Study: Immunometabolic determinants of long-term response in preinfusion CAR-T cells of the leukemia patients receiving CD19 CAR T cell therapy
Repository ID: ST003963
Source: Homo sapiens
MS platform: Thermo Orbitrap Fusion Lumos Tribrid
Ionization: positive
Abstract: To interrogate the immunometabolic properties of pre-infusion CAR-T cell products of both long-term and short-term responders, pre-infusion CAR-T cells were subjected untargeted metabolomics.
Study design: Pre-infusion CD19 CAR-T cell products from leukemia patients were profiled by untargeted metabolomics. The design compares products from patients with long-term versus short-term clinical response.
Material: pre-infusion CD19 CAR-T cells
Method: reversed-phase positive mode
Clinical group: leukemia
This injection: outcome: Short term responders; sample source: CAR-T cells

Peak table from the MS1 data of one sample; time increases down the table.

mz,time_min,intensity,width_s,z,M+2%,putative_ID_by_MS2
268.2456,0.06,7.7e6,6,1,3,
149.0449,0.07,4.8e6,11,-,-,
167.0554,0.07,2.9e6,11,-,-,
113.1073,0.07,1.7e6,5,1,-,
131.1178,0.09,1.8e6,2,-,-,
113.9636,0.15,2.8e6,7,-,-,
131.1178,0.15,2.5e6,4,-,-,
123.0553,0.15,1.8e6,9,-,-,
124.0523,0.19,1.5e6,3,-,-,
136.0617,0.27,7.5e6,49,1,-,
131.1178,0.27,2.7e6,17,-,-,
113.9636,0.27,2.4e6,14,-,-,
143.0815,0.27,2.0e6,49,-,-,C6H11N2O2+
159.1128,0.27,1.9e6,49,-,-,
124.0523,0.27,1.8e6,5,-,-,
158.9613,0.39,3.4e6,35,-,-,
199.1693,0.39,2.5e6,48,-,-,C12H23O2+
124.0523,0.39,2.0e6,9,-,-,
123.0553,0.39,1.9e6,20,-,-,
241.1984,0.49,1.7e6,49,-,-,
124.0523,0.54,2.0e6,7,-,-,
131.1178,0.55,2.2e6,4,-,-,
124.0523,0.61,2.0e6,4,-,-,
123.0553,0.68,2.1e6,11,1,-,
131.1178,0.69,2.4e6,8,1,-,
124.0523,0.69,2.2e6,5,1,28,
118.0862,0.70,1.8e6,33,-,-,
471.4412,0.75,2.5e6,35,-,-,
130.0167,0.75,2.3e6,2,-,-,
112.0061,0.76,2.0e6,2,-,-,
124.0523,0.77,1.9e6,9,-,-,
151.0353,0.78,7.6e6,6,1,15,
110.0086,0.79,2.0e7,6,1,-,
130.0167,0.79,5.7e6,5,1,7,
129.0200,0.79,4.6e6,6,-,-,
125.9863,0.79,3.2e6,6,-,-,
200.9730,0.79,1.9e6,6,1,24,
131.1178,0.80,2.3e6,6,-,-,
156.0142,0.80,1.7e6,6,1,-,
132.9981,0.81,4.8e6,5,1,15,
111.0094,0.81,2.8e6,6,1,5,
218.9837,0.81,2.1e6,6,1,27,
128.0192,0.82,3.6e7,6,1,1,
105.0033,0.82,6.9e6,6,1,18,
112.0062,0.82,3.2e6,5,1,-,
146.0299,0.82,1.8e6,6,-,-,
245.2296,0.83,2.2e6,35,-,-,
272.9445,0.86,7.5e6,3,1,15,
408.9194,0.86,5.5e6,3,1,16,
612.8817,0.86,4.2e6,3,1,17,
680.8692,0.86,4.1e6,3,1,16,
340.9319,0.86,3.9e6,3,1,14,
544.8944,0.86,3.9e6,3,1,18,
748.8565,0.86,3.8e6,3,1,17,
476.9068,0.86,3.7e6,3,1,-,
204.9569,0.86,3.5e6,3,-,-,
288.9219,0.86,2.7e6,3,-,-,
424.8966,0.86,1.8e6,3,-,-,
816.8438,0.87,3.6e6,3,1,27,
884.8313,0.87,3.6e6,3,1,-,
952.8186,0.87,2.7e6,3,-,-,
691.8668,0.87,1.9e6,3,-,-,
793.8475,0.87,1.8e6,3,2,-,
725.8605,0.87,1.7e6,3,1,-,
759.8539,0.87,1.7e6,3,-,-,
861.8348,0.87,1.7e6,3,-,-,
895.8286,0.87,1.6e6,3,-,-,
997.8094,0.88,2.3e6,4,-,-,
1065.7968,0.88,2.0e6,4,1,-,
929.8224,0.88,1.6e6,4,2,-,
178.2859,0.89,2.0e6,2,-,-,
1020.1376,0.90,3.4e6,2,-,-,
1002.8008,0.90,2.0e6,2,-,-,
1138.7744,0.90,2.0e6,2,-,-,
221.1513,0.90,1.8e6,7,-,-,
540.8889,0.90,1.6e6,4,-,-,
1349.2434,0.90,1.5e6,3,2,-,
1111.1228,0.90,1.5e6,2,-,-,
430.9139,0.91,1.2e8,4,1,2,
702.8639,0.91,1.1e8,4,1,3,
770.8511,0.91,9.2e7,4,1,4,
838.8382,0.91,9.1e7,4,1,4,
634.8764,0.91,8.5e7,4,1,3,
566.8888,0.91,7.9e7,4,1,4,
362.9265,0.91,7.0e7,5,1,3,
906.8258,0.91,6.3e7,4,1,4,
974.8130,0.91,4.3e7,4,1,4,
1042.8003,0.91,2.8e7,3,1,-,
736.8577,0.91,2.8e7,3,-,-,
668.8702,0.91,2.8e7,3,1,-,
804.8449,0.91,2.4e7,4,1,-,
940.8193,0.91,2.0e7,3,-,-,
872.8321,0.91,1.9e7,4,1,-,
1110.7872,0.91,1.7e7,3,1,-,
294.9391,0.91,1.7e7,5,-,-,
1008.8064,0.91,1.7e7,3,-,-,
600.8828,0.91,1.6e7,3,1,-,
1076.7931,0.91,1.4e7,3,-,-,
1178.7746,0.91,1.3e7,3,1,-,
778.8382,0.91,1.3e7,3,-,-,
676.8575,0.91,1.3e7,3,1,-,
710.8509,0.91,1.3e7,3,-,-,
744.8454,0.91,1.2e7,3,1,-,
846.8253,0.91,1.1e7,3,-,-,
718.8378,0.91,1.0e7,4,-,-,
1144.7798,0.91,1.0e7,4,-,-,
786.8251,0.91,9.9e6,4,-,-,
880.8196,0.91,9.7e6,3,1,-,
812.8321,0.91,9.6e6,3,-,-,
854.8123,0.91,8.8e6,3,-,-,
642.8633,0.91,8.7e6,3,1,-,
1246.7622,0.91,8.6e6,3,1,-,
914.8127,0.91,8.4e6,3,-,-,
1212.7671,0.91,8.3e6,2,1,-,
582.8629,0.91,8.2e6,4,-,-,
650.8505,0.91,8.2e6,4,-,-,
922.7997,0.91,7.6e6,3,1,13,
608.8716,0.91,7.3e6,3,-,-,
948.8070,0.91,7.0e6,3,-,-,
737.3593,0.91,6.9e6,3,-,-,
873.3339,0.91,6.8e6,3,-,-,
771.3530,0.91,6.8e6,3,-,-,
703.3656,0.91,6.6e6,4,-,-,
907.3274,0.91,6.5e6,3,2,-,
805.3468,0.91,6.2e6,3,2,-,
1314.7479,0.91,6.2e6,2,1,-,
1280.7542,0.91,6.2e6,3,1,-,
839.3400,0.91,6.1e6,3,-,-,
941.3211,0.91,6.1e6,2,-,-,
669.3721,0.91,6.0e6,4,2,-,
982.8000,0.91,5.8e6,3,1,-,
975.3151,0.91,5.6e6,3,2,-,
1016.7938,0.91,5.4e6,3,-,-,
1084.7814,0.91,5.4e6,3,-,-,
1009.3081,0.91,5.3e6,3,-,-,
990.7867,0.91,5.1e6,3,-,-,
635.3782,0.91,4.6e6,4,-,-,
1152.7682,0.91,4.6e6,2,-,-,
1043.3020,0.91,4.5e6,3,2,-,
1382.7357,0.91,4.2e6,2,-,-,
1077.2954,0.91,4.1e6,4,-,-,
1348.7416,0.91,3.8e6,2,1,-,
1145.2829,0.91,3.6e6,3,-,-,
601.3847,0.91,3.6e6,4,-,-,
745.3465,0.91,3.5e6,3,2,-,
847.3270,0.91,3.2e6,3,-,-,
677.3586,0.91,3.2e6,3,2,-,
711.3526,0.91,3.1e6,3,-,-,
997.4758,0.91,2.9e6,3,-,-,
813.3339,0.91,2.9e6,3,-,-,
1416.7276,0.91,2.9e6,2,-,-,
779.3401,0.91,2.8e6,3,-,-,
1247.2634,0.91,2.8e6,2,2,-,
1065.4632,0.91,2.8e6,2,-,-,
1070.7876,0.91,2.7e6,3,-,-,
1048.1244,0.91,2.7e6,2,-,-,
1281.2570,0.91,2.7e6,2,-,-,
752.8315,0.91,2.7e6,3,-,-,
574.8760,0.91,2.7e6,3,-,-,
1156.1119,0.91,2.6e6,2,-,-,
1093.4495,0.91,2.5e6,3,-,-,
1025.4622,0.91,2.4e6,2,-,-,
1322.7356,0.91,2.3e6,2,-,-,
1254.7486,0.91,2.3e6,3,1,-,
1088.1250,0.91,2.2e6,3,-,-,
1133.4495,0.91,2.2e6,2,-,-,
643.3653,0.91,2.1e6,3,2,-,
1116.1124,0.91,2.0e6,2,-,-,
1161.4361,0.91,2.0e6,2,-,-,
1020.4720,0.91,2.0e6,2,-,-,
1292.0871,0.91,1.9e6,2,-,-,
929.4882,0.91,1.9e6,2,-,-,
1252.0869,0.91,1.9e6,2,-,-,
952.1506,0.91,1.9e6,2,-,-,
1390.7217,0.91,1.8e6,2,-,-,
1093.7814,0.91,1.8e6,2,-,-,
1133.7840,0.91,1.8e6,4,-,-,
1274.7483,0.91,1.8e6,2,-,-,
1053.4487,0.91,1.8e6,2,-,-,
1017.2948,0.91,1.8e6,2,-,-,
1025.7933,0.91,1.7e6,4,-,-,
1071.1220,0.91,1.7e6,2,-,-,
1201.4368,0.91,1.7e6,3,-,-,
1269.4240,0.91,1.7e6,2,-,-,
567.3907,0.91,1.7e6,3,-,-,
1229.4241,0.91,1.6e6,3,-,-,
1094.1165,0.91,1.6e6,2,-,-,
1076.1120,0.91,1.6e6,2,-,-,
1206.7595,0.91,1.5e6,3,-,-,
616.8565,0.91,1.5e6,3,-,-,
226.9516,0.92,2.4e8,5,1,1,
498.9015,0.92,7.4e7,4,1,3,
158.9640,0.92,3.8e7,5,-,-,
242.9255,0.92,2.1e7,5,-,-,
446.8879,0.92,1.4e7,4,-,-,
378.9004,0.92,1.0e7,4,-,-,
514.8753,0.92,7.9e6,4,-,-,
1058.7747,0.92,3.8e6,3,-,-,
310.9130,0.92,3.2e6,4,-,-,
684.8442,0.92,3.0e6,3,-,-,
174.9380,0.92,1.9e6,5,-,-,
322.8869,0.93,2.0e7,2,-,-,
526.8494,0.93,2.0e7,2,-,-,
504.8675,0.93,1.4e7,2,-,-,
436.8798,0.93,1.3e7,2,-,-,
390.8745,0.93,7.1e6,2,-,-,
178.2830,0.93,3.7e6,4,-,-,
731.8440,0.93,3.7e6,2,-,-,
663.8560,0.93,3.6e6,2,-,-,
629.8623,0.93,3.5e6,3,-,-,
765.8370,0.93,3.4e6,2,-,-,
697.8498,0.93,3.3e6,2,-,-,
799.8316,0.93,2.3e6,2,-,-,
420.8852,0.94,2.9e7,2,-,-,
556.8599,0.94,2.3e7,2,-,-,
624.8474,0.94,2.2e7,2,-,-,
488.8726,0.94,2.2e7,2,-,-,
692.8349,0.94,2.2e7,2,-,-,
760.8221,0.94,1.6e7,2,-,-,
300.9050,0.94,1.4e7,2,-,-,
254.8994,0.94,1.3e7,2,-,-,
232.9175,0.94,1.3e7,2,-,-,
828.8097,0.94,1.3e7,2,-,-,
896.7968,0.94,7.3e6,2,-,-,
694.8326,0.94,7.1e6,3,-,-,
368.8923,0.94,6.4e6,2,-,-,
186.9120,0.94,4.4e6,3,-,-,
964.7839,0.94,3.4e6,2,-,-,
316.8789,0.94,2.5e6,2,-,-,
658.8420,0.94,1.9e6,3,-,-,
467.1021,0.94,1.6e6,7,-,-,
216.9227,0.95,6.1e7,2,-,-,
261.0880,0.95,3.3e7,3,1,-,
283.0699,0.95,2.9e7,2,1,-,
218.9197,0.95,2.0e7,2,-,-,
393.0834,0.95,1.8e7,7,1,19,
232.8967,0.95,8.4e6,2,-,-,
244.8706,0.95,5.2e6,3,-,-,
426.8303,0.95,2.5e6,3,-,-,
246.8677,0.95,1.9e6,2,-,-,
164.9299,0.96,4.8e7,5,-,-,
203.0525,0.96,1.1e7,3,-,-,
206.8939,0.96,9.4e6,2,-,-,
299.0440,0.96,6.8e6,2,-,-,
208.8909,0.96,5.9e6,2,-,-,
180.9040,0.96,5.4e6,5,-,-,
302.8293,0.96,4.3e6,2,-,-,
175.1189,0.96,3.9e6,2,-,-,
264.8525,0.96,3.6e6,2,-,-,
277.0619,0.96,3.1e6,2,-,-,
304.8264,0.96,2.6e6,2,-,-,
724.7021,0.96,2.0e6,3,-,-,
222.8679,0.96,1.7e6,2,-,-,
364.8294,0.96,1.6e6,4,-,-,
142.9481,0.97,2.1e7,7,-,-,
256.8208,0.97,1.6e7,2,-,-,
239.1061,0.97,1.4e7,2,-,-,C8H19N2O4S+
222.8887,0.97,1.2e7,3,-,-,
280.8473,0.97,1.2e7,3,-,-,
254.8238,0.97,1.2e7,2,-,-,
456.7204,0.97,9.3e6,2,-,-,
398.7616,0.97,8.9e6,2,-,-,
338.8060,0.97,8.0e6,2,-,-,
340.8030,0.97,7.8e6,2,-,-,
258.8178,0.97,7.6e6,2,-,-,
282.8443,0.97,6.9e6,3,-,-,
396.7645,0.97,6.5e6,2,-,-,
458.7175,0.97,6.4e6,2,-,-,
454.7233,0.97,5.4e6,2,-,-,
400.7587,0.97,5.0e6,2,-,-,
198.8622,0.97,4.6e6,2,-,-,
196.8651,0.97,4.5e6,2,-,-,
224.8858,0.97,4.2e6,3,-,-,
598.6614,0.97,2.4e6,2,-,-,
482.7439,0.97,2.4e6,2,-,-,
342.8000,0.97,2.2e6,2,-,-,
296.8213,0.97,2.2e6,2,-,-,
480.7469,0.97,2.2e6,2,-,-,
422.7882,0.97,2.2e6,2,-,-,
540.7027,0.97,2.1e6,2,-,-,
341.0287,0.97,2.0e6,2,-,-,
238.8627,0.97,1.9e6,2,-,-,
538.7057,0.97,1.6e6,2,-,-,
298.8185,0.97,1.6e6,2,-,-,
400.8060,0.98,2.6e6,3,-,-,
342.8475,0.99,4.1e6,4,-,-,
284.8889,1.00,2.9e6,6,-,-,
404.8477,1.00,2.7e6,3,-,-,
124.0523,1.00,1.7e6,3,-,-,
262.9069,1.01,8.1e6,4,-,-,
382.8656,1.02,5.1e6,7,-,-,
502.8248,1.02,2.5e6,7,-,-,
148.0605,1.02,5.3e6,4,1,-,glutamic acid; C5H9NO4 [M+H]+
130.0498,1.02,2.4e6,6,-,-,
622.7833,1.02,2.0e6,6,-,-,
170.0423,1.02,1.5e6,3,-,-,
403.0823,1.03,1.1e7,4,1,3,
205.0682,1.03,8.4e6,5,1,-,
523.0411,1.03,5.9e6,4,1,4,
501.0594,1.03,5.3e6,5,1,4,
643.0000,1.03,3.8e6,5,1,5,
258.1101,1.03,2.6e6,5,1,-,C8H21NO6P+
123.0553,1.03,1.8e6,5,-,-,
762.9587,1.03,1.6e6,5,-,-,
162.1124,1.03,1.5e6,3,-,-,
297.1593,1.03,1.5e6,3,-,-,
381.1003,1.04,6.6e7,4,1,3,Lactobionic acid; C12H22O12 [M+Na]+
118.0862,1.04,7.4e6,5,1,-,
397.0743,1.04,2.6e6,4,1,-,
179.0551,1.04,1.8e6,4,-,-,
376.1449,1.04,1.7e6,4,1,-,
359.1185,1.05,1.9e6,4,1,-,
123.0552,1.06,1.8e6,2,-,-,
123.0553,1.10,1.9e6,4,-,-,
149.0449,1.10,1.6e6,182,-,-,
241.1983,1.10,1.6e6,194,-,-,
132.0767,1.11,1.8e6,4,-,-,C4H10N3O2+
116.0705,1.15,1.5e7,4,1,-,C5H10NO2+
143.0815,1.15,1.6e6,35,-,-,C6H11N2O2+
123.0553,1.16,2.0e6,9,-,-,
427.0951,1.16,1.7e6,4,1,38,
242.1153,1.17,1.6e6,7,-,-,
324.0592,1.22,4.9e6,4,1,-,
346.0412,1.22,2.0e6,4,1,-,
365.1056,1.23,1.2e8,4,1,3,
360.1504,1.23,1.0e7,3,1,3,
381.0793,1.23,5.6e6,4,1,6,
485.0644,1.23,3.9e6,4,1,4,
127.0389,1.23,2.2e6,3,1,-,C6H7O3+
325.1131,1.23,1.8e6,3,1,-,
423.0643,1.23,1.7e6,4,1,38,
707.2215,1.23,1.6e6,2,1,-,
189.0871,1.25,2.0e6,3,-,-,C7H13N2O4+
131.1178,1.27,2.1e6,15,-,-,
560.0789,1.32,2.4e6,6,1,4,C15H24N5O14P2+
124.0523,1.37,2.3e6,28,-,-,
131.1178,1.37,1.8e6,4,-,-,
152.0568,1.44,2.4e6,4,1,-,C5H6N5O+
131.1178,1.44,1.9e6,8,-,-,
325.0433,1.45,4.5e6,4,1,2,
347.0251,1.45,3.7e6,4,1,-,
126.1364,1.50,3.1e8,3,1,1,
127.1395,1.50,1.8e7,3,1,1,
148.1185,1.50,2.9e6,3,1,-,
125.1305,1.51,5.2e6,3,-,-,
118.0862,1.53,3.1e6,5,-,-,
124.0524,1.53,2.0e6,5,-,-,
348.0705,1.55,1.4e8,3,1,2,
136.0617,1.55,8.9e6,101,1,-,C5H6N5+
370.0525,1.55,6.2e6,4,1,2,adenosine 5'-monophosphate; C10H14N5O7P [M+Na]+
695.1334,1.55,2.9e6,3,-,-,
192.1595,1.56,9.8e6,3,1,-,Triisopropanolamine; C9H21NO3 [M+H]+
204.1229,1.56,3.3e6,3,1,-,C9H18NO4+
711.1284,1.56,1.6e6,3,1,-,
308.0913,1.57,1.3e7,3,1,4,
364.0655,1.57,1.1e7,4,1,2,
349.0544,1.57,2.6e6,4,1,-,
152.0567,1.57,1.7e6,4,-,-,
330.0732,1.57,1.6e6,3,1,-,
137.0457,1.57,1.8e7,4,1,3,
159.0277,1.58,2.6e6,3,-,-,
123.0553,1.60,9.2e6,6,1,-,C6H7N2O+
124.0523,1.61,2.3e6,5,-,-,
268.2455,1.64,5.7e6,183,1,2,
141.9586,1.65,2.1e6,36,1,-,
219.0413,1.72,2.7e7,6,1,2,
214.0860,1.72,9.6e6,6,1,-,
446.0230,1.72,1.8e6,5,-,-,
131.1178,1.76,2.1e6,14,-,-,
364.0655,1.85,2.1e6,7,1,-,
124.0523,1.87,2.6e6,19,-,-,
308.0913,1.95,3.3e6,6,1,5,
131.1178,1.99,2.2e6,10,-,-,
118.0862,1.99,2.1e6,12,-,-,
123.0553,2.00,5.9e6,11,-,-,C6H7N2O+
137.0457,2.03,6.1e6,6,1,-,
219.0413,2.09,1.6e7,5,1,2,
214.0860,2.09,6.8e6,7,1,2,
131.1178,2.12,2.0e6,4,-,-,
131.1178,2.20,1.7e6,6,-,-,
143.0815,2.20,1.7e6,157,-,-,C6H11N2O2+
130.0498,2.21,2.1e6,4,-,-,
124.0523,2.24,2.6e6,23,-,-,
130.0498,2.24,2.3e6,6,-,-,
445.1201,2.24,2.2e6,185,1,-,
141.9586,2.28,1.5e6,72,-,-,
131.1178,2.33,2.1e6,5,-,-,
131.1178,2.37,2.1e6,4,-,-,
124.0523,2.45,2.7e6,7,-,-,
130.0498,2.46,1.7e6,11,-,-,
131.1178,2.47,2.0e6,11,-,-,
124.0523,2.55,2.5e6,16,-,-,
131.1178,2.64,2.0e6,5,-,-,
281.0510,2.65,2.6e6,135,1,-,
105.0484,2.67,1.7e6,2,-,-,
104.0421,2.68,1.8e6,4,-,-,
283.0576,2.70,2.8e6,9,1,-,
105.0484,2.70,2.3e6,4,1,-,
131.1178,2.70,1.9e6,4,-,-,
182.0813,2.75,1.7e6,15,1,-,C9H12NO3+
